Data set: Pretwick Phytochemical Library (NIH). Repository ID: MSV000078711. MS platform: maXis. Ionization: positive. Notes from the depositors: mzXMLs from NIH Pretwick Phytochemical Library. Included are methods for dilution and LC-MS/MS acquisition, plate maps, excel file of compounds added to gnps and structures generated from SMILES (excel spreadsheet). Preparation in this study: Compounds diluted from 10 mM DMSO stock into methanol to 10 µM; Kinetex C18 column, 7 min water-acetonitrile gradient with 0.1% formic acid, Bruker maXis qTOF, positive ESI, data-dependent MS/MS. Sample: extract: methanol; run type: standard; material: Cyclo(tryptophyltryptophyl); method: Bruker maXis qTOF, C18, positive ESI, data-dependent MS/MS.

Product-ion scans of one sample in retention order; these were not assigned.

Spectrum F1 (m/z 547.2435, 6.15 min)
143.164(74)  151.081(91)  170.973(70)  187.137(77)  234.783(9)  239.050(79)  248.882(40)  292.873(66)  295.034(9)  342.925(51)  352.357(53)  357.149(83)  365.136(100)  367.162(49)  372.171(41)  413.067(58)  447.335(75)  466.344(45)  491.292(70)  507.202(68)  544.427(58)  545.505(58)

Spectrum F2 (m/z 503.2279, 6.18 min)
112.986(20)  190.995(54)  199.018(64)  202.014(78)  240.825(20)  240.964(56)  249.146(80)  303.148(100)  337.846(92)  340.702(66)  349.222(30)  419.185(98)  421.233(66)  436.128(64)  442.155(22)  458.171(36)  460.141(86)  469.275(68)  482.784(58)  488.367(64)  498.597(24)  498.984(68)

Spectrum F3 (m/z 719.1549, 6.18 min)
158.960(27)  175.956(32)  291.101(37)  296.213(37)  302.895(32)  356.174(35)  370.889(32)  371.167(100)  372.168(72)  373.154(26)  383.146(32)  389.181(25)  390.179(33)  437.210(27)  439.114(32)  527.092(25)  545.212(32)  573.241(27)  620.721(27)  649.007(28)  657.370(32)  669.457(31)

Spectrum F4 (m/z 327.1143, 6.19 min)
107.041(52)  173.011(43)  184.208(51)  186.222(100)  316.038(50)  324.848(31)

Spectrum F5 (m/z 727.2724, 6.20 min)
127.032(72)  135.002(87)  177.824(93)  199.091(80)  220.929(61)  226.947(61)  259.938(72)  287.961(61)  320.227(79)  351.995(71)  371.168(100)  374.166(59)  401.169(62)  407.978(57)  455.933(92)  480.251(57)  534.719(61)  535.151(62)  535.723(72)  643.372(62)  649.094(66)  671.225(64)

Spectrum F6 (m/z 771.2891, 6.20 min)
163.072(81)  180.039(75)  215.090(75)  226.945(93)  235.173(83)  260.930(64)  275.139(69)  295.895(73)  303.155(63)  305.944(78)  335.170(68)  370.828(75)  371.152(100)  404.236(63)  434.837(83)  439.143(63)  463.268(91)  479.248(73)  636.751(61)  679.033(68)  685.391(64)  769.497(61)

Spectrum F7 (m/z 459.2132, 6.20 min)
143.851(77)  147.082(92)  234.990(46)  237.091(65)  263.790(50)  266.158(42)  289.040(100)  338.179(60)  341.110(73)  343.150(52)  355.086(69)  366.178(69)  371.161(90)  371.226(85)  371.867(27)  372.159(62)  372.443(33)  401.197(48)  435.194(83)

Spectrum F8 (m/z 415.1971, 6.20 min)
158.086(60)  243.004(75)  259.056(56)  266.902(10)  298.788(44)  328.002(75)  328.124(73)  337.334(75)  337.985(96)  366.411(100)  367.219(63)  371.169(100)  372.159(56)  374.170(81)  383.166(65)  413.289(69)

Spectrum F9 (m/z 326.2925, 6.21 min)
109.102(51)  171.009(31)  172.013(28)  175.004(47)  182.965(46)  183.062(19)  185.014(34)  186.221(100)  206.091(25)  240.070(26)  245.104(35)  246.952(25)  279.111(35)  283.162(34)

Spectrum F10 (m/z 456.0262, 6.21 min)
182.075(41)  189.053(36)  230.947(20)  272.031(23)  319.060(13)  321.107(28)  331.076(32)  339.022(25)  347.124(33)  371.159(100)  372.147(33)  373.154(23)  374.755(25)  401.169(27)  437.193(20)

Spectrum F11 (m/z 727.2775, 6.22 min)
128.955(72)  155.061(86)  170.089(93)  199.100(78)  218.069(90)  255.160(78)  266.129(69)  287.142(90)  306.133(74)  331.178(67)  371.143(100)  374.166(71)  375.207(88)  403.169(78)  411.104(67)  439.185(69)  462.232(66)  463.255(97)  475.145(84)  479.237(69)  507.293(88)  588.331(69)

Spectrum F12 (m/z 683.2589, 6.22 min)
132.986(69)  175.031(100)  200.101(80)  204.979(69)  218.078(73)  227.122(80)  233.994(68)  239.093(81)  264.939(100)  277.110(71)  309.779(75)  315.179(75)  340.027(88)  373.158(68)  374.159(68)  391.195(80)  512.339(68)  531.182(68)  546.133(73)  558.284(68)  597.326(100)  680.468(98)

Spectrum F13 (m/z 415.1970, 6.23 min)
104.062(74)  165.032(64)  177.093(74)  232.204(66)  243.163(64)  250.049(70)  297.040(60)  297.273(49)  303.194(70)  311.287(100)  318.137(87)  320.078(49)  334.268(68)  365.136(53)  412.210(34)  412.368(45)

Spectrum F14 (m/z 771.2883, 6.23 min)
217.074(92)  302.986(81)  330.816(60)  337.222(98)  369.347(48)  371.169(58)  372.167(71)  419.190(60)  432.136(67)  434.838(52)  472.749(54)  481.177(71)  502.905(65)  531.553(65)  594.575(56)  610.344(62)  648.821(50)  680.456(46)  684.434(69)  686.387(67)  728.235(100)  769.012(63)

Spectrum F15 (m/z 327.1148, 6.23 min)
105.074(47)  175.144(49)  186.219(100)  187.036(14)

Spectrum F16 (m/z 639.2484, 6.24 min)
188.069(92)  190.976(94)  199.095(96)  215.093(87)  232.092(98)  257.135(87)  278.989(77)  279.158(75)  302.847(85)  308.768(73)  336.878(90)  357.133(75)  359.209(73)  365.126(90)  371.153(92)  371.308(71)  381.186(75)  389.245(79)  403.497(100)  414.829(81)  470.320(94)  636.902(73)

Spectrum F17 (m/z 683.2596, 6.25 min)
135.129(61)  140.083(60)  143.827(81)  216.107(60)  230.119(60)  231.110(84)  243.107(69)  251.003(66)  271.152(69)  285.108(82)  302.145(69)  337.130(66)  371.159(100)  399.158(61)  403.256(73)  435.224(60)  436.220(63)  557.296(69)  571.200(72)  656.024(63)  664.169(76)  669.432(70)

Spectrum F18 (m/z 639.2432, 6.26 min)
113.043(56)  129.989(63)  134.085(50)  169.078(51)  199.093(52)  221.115(48)  244.120(51)  253.082(49)  273.139(50)  279.061(54)  303.149(64)  316.162(50)  365.136(59)  371.160(91)  376.839(53)  391.159(51)  398.002(54)  458.274(47)  553.290(100)  579.472(48)  606.411(50)  634.674(51)

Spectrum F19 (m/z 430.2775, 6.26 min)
96.094(9)  101.061(10)  121.995(10)  128.948(8)  163.143(12)  187.870(6)  212.141(10)  257.834(10)  259.316(9)  269.277(9)  274.169(11)  276.782(11)  310.336(10)  311.293(100)  311.354(10)  312.294(14)  313.302(6)  322.228(6)  338.875(8)  371.149(7)  390.211(9)  427.313(9)

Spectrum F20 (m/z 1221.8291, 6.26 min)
165.196(7)  165.875(8)  176.064(6)  227.068(7)  245.069(8)  275.846(10)  296.210(8)  301.138(100)  301.211(10)  302.144(13)  305.131(7)  319.141(7)  389.885(7)  440.847(8)  472.065(9)  664.759(7)  703.902(7)  844.682(7)  845.000(7)  886.925(7)  891.988(10)  1180.896(7)

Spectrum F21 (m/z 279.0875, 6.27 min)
121.028(13)  149.023(100)  150.027(10)

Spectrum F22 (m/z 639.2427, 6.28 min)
139.079(54)  145.964(65)  150.126(75)  171.069(64)  199.096(65)  199.977(65)  226.948(64)  244.122(74)  248.211(58)  271.156(67)  276.868(68)  295.960(62)  301.144(68)  302.134(59)  326.947(72)  347.180(68)  365.152(68)  371.164(100)  372.174(55)  530.150(61)  634.689(58)  637.349(58)

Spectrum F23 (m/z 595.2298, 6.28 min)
127.043(83)  127.059(84)  156.071(55)  162.942(62)  171.067(70)  199.088(64)  216.092(61)  218.931(64)  229.094(77)  231.129(59)  243.120(94)  244.111(67)  271.146(59)  357.137(64)  371.170(84)  492.824(58)  509.217(62)  509.279(100)  510.246(65)  510.284(57)  541.145(65)  551.355(58)

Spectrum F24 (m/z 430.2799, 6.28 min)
133.034(5)  199.072(5)  204.014(9)  221.175(7)  223.204(5)  225.015(8)  228.991(9)  244.970(6)  263.974(8)  288.249(6)  302.141(5)  310.276(4)  310.988(10)  311.238(7)  311.294(100)  312.172(7)  312.289(19)  317.916(4)  369.124(5)  371.154(5)  384.156(6)  428.737(4)

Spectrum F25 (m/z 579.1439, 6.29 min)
109.100(10)  150.100(7)  162.204(8)  185.835(10)  216.856(7)  221.788(10)  238.155(9)  245.073(10)  247.080(8)  256.956(8)  263.900(7)  267.888(10)  268.752(8)  301.141(100)  302.143(26)  303.138(7)  345.202(9)  371.163(13)  372.175(8)  374.910(9)  396.867(8)  443.714(9)

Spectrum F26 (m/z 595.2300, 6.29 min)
98.031(55)  127.031(62)  129.063(68)  156.106(72)  161.197(55)  170.968(53)  171.064(68)  190.891(53)  211.113(53)  227.122(60)  230.111(71)  262.105(67)  295.009(59)  299.067(59)  303.142(87)  317.117(100)  317.157(62)  331.167(50)  488.029(77)  509.248(76)  509.298(56)  510.291(60)

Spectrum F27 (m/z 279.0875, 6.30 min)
121.031(23)  149.023(100)  149.104(4)  150.026(21)  173.014(7)  196.001(6)  197.108(6)  222.105(4)  231.934(5)  237.131(5)  253.170(5)

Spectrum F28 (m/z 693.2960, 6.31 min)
132.984(59)  137.023(100)  202.079(75)  253.113(64)  259.954(49)  270.985(59)  300.904(59)  343.131(81)  346.883(64)  365.139(58)  371.166(71)  387.123(71)  416.232(75)  419.189(69)  433.121(61)  442.834(58)  450.278(75)  460.731(76)  483.843(63)  489.806(58)  494.190(54)  565.113(53)

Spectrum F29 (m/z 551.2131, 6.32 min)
111.040(50)  112.101(42)  135.015(55)  155.067(62)  168.983(49)  171.065(100)  218.066(45)  225.117(49)  250.168(51)  251.249(42)  259.115(70)  277.176(44)  303.153(80)  309.334(41)  373.839(44)  379.156(41)  415.226(54)  425.237(50)  481.325(47)  500.265(59)  548.955(44)  549.095(59)

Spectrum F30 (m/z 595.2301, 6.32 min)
127.041(58)  139.067(84)  178.992(75)  229.103(80)  243.119(95)  271.149(65)  288.928(58)  303.135(47)  317.111(78)  319.176(100)  319.223(65)  343.876(69)  347.873(67)  371.156(60)  403.928(71)  447.815(60)  537.318(47)  572.341(47)  586.642(73)  589.007(64)  592.388(47)  593.309(58)

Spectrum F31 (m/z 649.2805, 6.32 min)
107.966(37)  128.952(51)  134.997(47)  163.072(37)  203.057(34)  226.942(41)  256.032(41)  298.262(42)  335.119(41)  343.124(33)  371.165(100)  372.155(36)  393.402(40)  401.328(36)  442.122(35)  456.158(58)  476.760(49)  488.776(33)  559.412(44)  593.153(43)  612.375(51)  647.437(33)

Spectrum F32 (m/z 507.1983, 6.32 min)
127.034(61)  131.081(60)  139.072(61)  142.061(82)  182.021(63)  184.103(63)  199.101(70)  200.104(79)  215.090(61)  220.935(86)  223.016(74)  227.119(96)  235.885(93)  243.107(61)  287.152(63)  371.165(77)  385.171(65)  401.185(89)  420.176(84)  421.213(100)  435.825(81)  437.227(63)

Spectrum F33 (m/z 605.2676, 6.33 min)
180.997(72)  197.981(76)  209.231(60)  238.964(86)  243.940(54)  262.905(68)  301.128(68)  312.918(72)  320.049(52)  362.342(74)  371.166(100)  384.145(50)  393.484(78)  430.300(88)  437.181(76)  437.234(76)  522.288(62)  565.804(72)  567.979(68)  576.616(64)  596.990(82)  601.261(66)

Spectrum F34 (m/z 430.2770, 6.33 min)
146.108(26)  203.074(11)  232.271(8)  282.092(9)  310.788(18)  311.292(100)  312.303(23)  313.676(5)  361.134(19)  369.155(15)  371.163(21)  387.162(15)  399.019(12)

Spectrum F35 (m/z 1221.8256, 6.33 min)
158.966(45)  165.939(42)  226.952(36)  243.943(37)  256.962(44)  301.142(100)  301.215(45)  302.137(29)  383.887(35)  421.225(31)  537.401(27)  557.117(27)  616.361(29)  720.328(34)  792.097(28)  797.276(30)  906.442(30)  973.571(27)  994.975(35)  1010.022(28)  1041.966(34)  1068.468(29)

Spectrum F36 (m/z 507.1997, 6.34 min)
119.063(51)  127.036(52)  155.068(54)  171.063(80)  199.087(58)  216.092(51)  224.007(56)  236.090(61)  243.117(51)  259.104(56)  280.980(54)  286.329(63)  287.158(61)  288.141(52)  309.026(56)  335.141(71)  337.009(73)  369.075(57)  371.177(95)  421.215(100)  435.223(56)  505.330(75)

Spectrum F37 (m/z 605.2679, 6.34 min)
189.924(38)  226.945(65)  262.898(50)  272.882(69)  277.826(50)  309.348(65)  317.147(57)  371.177(54)  377.109(44)  388.667(47)  408.988(37)  411.140(46)  437.219(100)  438.239(50)  513.569(49)  523.257(54)  528.071(59)  535.299(38)  565.851(50)  597.154(40)  601.867(85)  603.591(41)

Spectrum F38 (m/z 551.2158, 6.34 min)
96.987(52)  154.917(55)  167.038(60)  199.094(61)  215.086(70)  225.093(48)  246.014(47)  259.117(53)  278.135(51)  282.075(75)  290.032(47)  299.890(44)  343.138(43)  365.988(61)  371.161(100)  379.952(43)  399.027(44)  412.234(51)  417.183(49)  450.861(43)  465.275(49)  479.266(57)

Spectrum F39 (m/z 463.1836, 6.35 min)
135.011(67)  139.076(44)  156.071(76)  173.014(59)  184.108(47)  201.045(47)  217.044(82)  222.978(55)  245.119(45)  334.060(53)  337.164(97)  338.165(45)  362.357(63)  377.180(62)  380.203(49)  383.151(53)  385.283(100)  397.117(53)  415.197(47)  419.172(81)  437.181(47)  439.473(46)

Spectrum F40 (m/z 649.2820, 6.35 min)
158.966(83)  159.968(71)  186.960(74)  226.946(64)  246.070(62)  272.945(62)  280.153(67)  299.104(52)  303.988(60)  310.294(72)  315.211(86)  356.430(74)  371.159(100)  372.169(64)  392.317(59)  414.269(60)  431.900(60)  439.156(62)  532.921(74)  545.361(59)  555.226(52)  561.415(62)

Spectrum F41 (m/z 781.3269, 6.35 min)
128.950(48)  132.993(61)  289.873(82)  301.135(75)  329.062(59)  337.938(57)  340.140(61)  355.127(62)  373.158(82)  374.158(100)  377.020(48)  390.309(51)  423.827(44)  427.116(48)  457.784(64)  488.811(46)  498.104(48)  507.131(54)  523.899(52)  719.341(44)  728.014(69)  779.517(51)

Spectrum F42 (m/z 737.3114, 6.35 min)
95.047(100)  101.996(86)  132.088(84)  133.988(100)  226.957(63)  230.923(84)  243.940(79)  258.925(71)  261.082(95)  321.168(89)  329.239(79)  371.168(98)  372.161(71)  387.142(71)  473.259(71)  494.840(59)  563.194(59)  601.198(66)  632.369(79)  692.082(77)  707.142(64)  735.478(75)

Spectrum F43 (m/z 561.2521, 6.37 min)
160.087(37)  166.090(45)  174.920(38)  268.847(30)  287.202(35)  292.144(37)  301.153(43)  332.222(32)  371.167(100)  374.170(29)  388.389(38)  393.203(43)  436.960(39)  450.552(34)  459.246(33)  487.079(34)  500.933(56)  503.471(34)  516.740(58)  518.311(43)  519.254(44)  535.658(57)

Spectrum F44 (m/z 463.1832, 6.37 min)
104.864(44)  136.028(59)  163.141(48)  188.058(49)  200.098(44)  212.161(60)  222.978(56)  228.230(49)  243.902(45)  274.120(51)  298.014(53)  337.155(88)  360.212(58)  365.141(74)  378.207(59)  383.158(45)  385.304(47)  391.206(55)  401.152(56)  402.166(49)  419.167(100)  432.140(56)

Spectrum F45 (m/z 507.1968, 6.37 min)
125.056(68)  133.103(58)  154.009(55)  192.097(52)  220.928(58)  259.095(74)  279.061(62)  301.208(68)  354.082(52)  371.159(100)  372.147(54)  373.739(61)  376.244(57)  383.151(58)  421.230(55)  422.214(59)  424.114(54)  432.698(52)  437.144(57)  462.155(58)  505.334(87)  505.389(58)

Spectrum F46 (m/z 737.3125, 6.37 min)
128.950(65)  175.951(59)  189.086(78)  237.189(59)  265.879(63)  265.960(53)  277.100(75)  293.190(67)  312.299(75)  315.186(55)  317.040(53)  337.199(63)  349.167(51)  371.154(69)  387.142(65)  387.182(90)  412.905(71)  416.760(55)  472.095(76)  483.165(63)  509.262(100)  532.246(67)

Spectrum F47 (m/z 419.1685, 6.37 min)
154.130(98)  169.022(92)  273.945(82)  292.110(100)  293.134(86)  301.111(53)  324.863(86)  333.169(67)  334.952(59)  353.247(76)  416.391(47)

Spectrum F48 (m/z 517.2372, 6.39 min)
140.960(90)  162.996(74)  221.080(32)  240.866(62)  296.998(54)  297.084(88)  315.907(60)  321.093(84)  345.236(34)  354.692(42)  359.997(64)  371.158(60)  372.159(100)  431.706(64)  456.091(18)  509.419(22)  514.228(26)  514.530(48)  515.239(32)  515.352(52)

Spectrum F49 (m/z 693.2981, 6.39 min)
124.148(34)  133.080(47)  134.069(56)  135.006(84)  156.952(66)  158.963(40)  220.932(46)  249.115(37)  264.110(56)  301.194(49)  311.283(44)  337.104(37)  353.150(39)  371.157(100)  372.958(36)  373.150(40)  415.145(43)  440.855(41)  521.111(53)  535.078(34)  560.147(37)  686.955(46)

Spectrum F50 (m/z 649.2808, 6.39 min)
132.990(81)  133.975(74)  163.052(100)  243.940(61)  287.142(76)  296.241(67)  327.944(57)  357.784(50)  367.112(61)  371.160(67)  372.167(63)  419.234(61)  443.881(65)  469.763(50)  490.040(50)  539.035(98)  548.643(72)  558.053(65)  583.956(74)  600.695(67)  646.536(54)  647.189(80)

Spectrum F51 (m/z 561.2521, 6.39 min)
134.997(82)  248.026(65)  273.260(73)  281.310(51)  311.287(80)  322.207(60)  335.283(53)  347.235(45)  355.030(71)  366.129(71)  372.163(45)  373.143(51)  384.102(78)  393.212(55)  446.165(69)  484.912(64)  488.878(98)  512.325(80)  521.183(56)  530.567(47)  556.352(84)  559.375(100)

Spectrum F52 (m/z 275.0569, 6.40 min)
105.055(30)  115.058(28)  143.090(34)  147.009(40)  160.047(26)  163.047(27)  169.970(40)  177.021(34)  188.042(28)  189.058(27)  190.056(29)  198.079(41)  201.059(40)  206.051(29)  207.052(35)  208.021(32)  217.049(100)  218.053(61)  231.067(37)  241.095(29)  244.077(27)  272.140(34)

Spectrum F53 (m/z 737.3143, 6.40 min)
120.984(41)  128.952(41)  164.922(36)  213.098(48)  252.984(32)  276.239(36)  315.225(49)  326.997(35)  350.037(36)  359.046(41)  362.164(33)  371.163(100)  372.167(35)  373.158(41)  388.149(41)  426.770(47)  456.223(40)  469.164(41)  577.462(34)  598.181(52)  607.176(41)  684.699(41)

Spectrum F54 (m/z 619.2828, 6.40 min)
129.061(63)  177.058(89)  209.085(33)  226.912(54)  261.043(100)  266.961(42)  270.979(63)  355.108(63)  383.229(49)  400.834(46)  423.250(60)  468.005(63)  495.305(54)  500.363(47)  512.163(18)  537.240(49)  544.748(49)  573.175(16)  617.411(75)  617.454(75)

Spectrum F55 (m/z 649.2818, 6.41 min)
136.116(94)  138.999(74)  142.940(86)  164.927(70)  207.846(76)  268.876(82)  285.105(76)  311.940(74)  360.874(76)  371.181(80)  394.223(78)  400.205(82)  482.260(74)  506.445(100)  546.379(78)  565.125(76)  597.305(72)  613.888(80)  637.248(100)  644.650(72)  646.892(96)  647.716(90)

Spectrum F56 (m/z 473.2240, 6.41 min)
112.116(100)  136.974(74)  173.056(60)  200.033(17)  221.109(45)  266.200(34)  287.158(70)  297.152(49)  303.142(83)  313.129(57)  322.310(62)  340.162(87)  357.234(66)  365.136(64)  367.177(38)  368.280(40)  371.158(43)  387.146(36)  411.128(70)  450.692(53)  453.357(85)  470.281(66)

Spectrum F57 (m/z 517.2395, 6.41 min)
134.071(38)  139.925(9)  143.009(36)  155.130(4)  197.061(41)  222.232(30)  242.971(36)  255.939(27)  321.139(19)  350.071(47)  361.210(30)  371.162(100)  371.288(15)  372.171(24)  375.248(35)  396.935(9)  424.028(42)  476.668(23)  497.270(31)  504.748(12)  515.293(32)

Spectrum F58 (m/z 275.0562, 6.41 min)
109.104(54)  121.030(68)  147.077(61)  151.959(45)  163.039(43)  181.045(60)  189.135(44)  192.042(45)  205.042(58)  206.051(50)  217.048(95)  218.054(100)  219.081(48)  231.068(58)  235.128(48)  241.082(46)  243.101(42)  244.067(50)  244.108(64)  258.115(44)  259.092(50)  273.218(67)

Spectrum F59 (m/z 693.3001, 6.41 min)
175.049(74)  204.062(57)  300.897(71)  357.137(100)  371.169(80)  372.159(51)  374.220(61)  387.166(73)  423.159(45)  441.290(55)  455.887(82)  515.144(63)  544.149(47)  555.428(67)  576.993(57)  606.426(88)  666.731(67)  672.117(100)  674.333(67)  676.604(63)  684.803(63)  691.454(69)

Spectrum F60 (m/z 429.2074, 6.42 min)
154.984(38)  156.992(30)  157.107(23)  224.827(20)  253.998(36)  261.133(16)  266.883(19)  269.134(27)  269.157(23)  305.127(48)  310.308(28)  311.293(100)  319.134(28)  324.318(25)  332.999(7)  371.173(36)  372.159(30)  374.166(34)  377.295(37)  379.866(21)  386.164(26)  389.166(17)
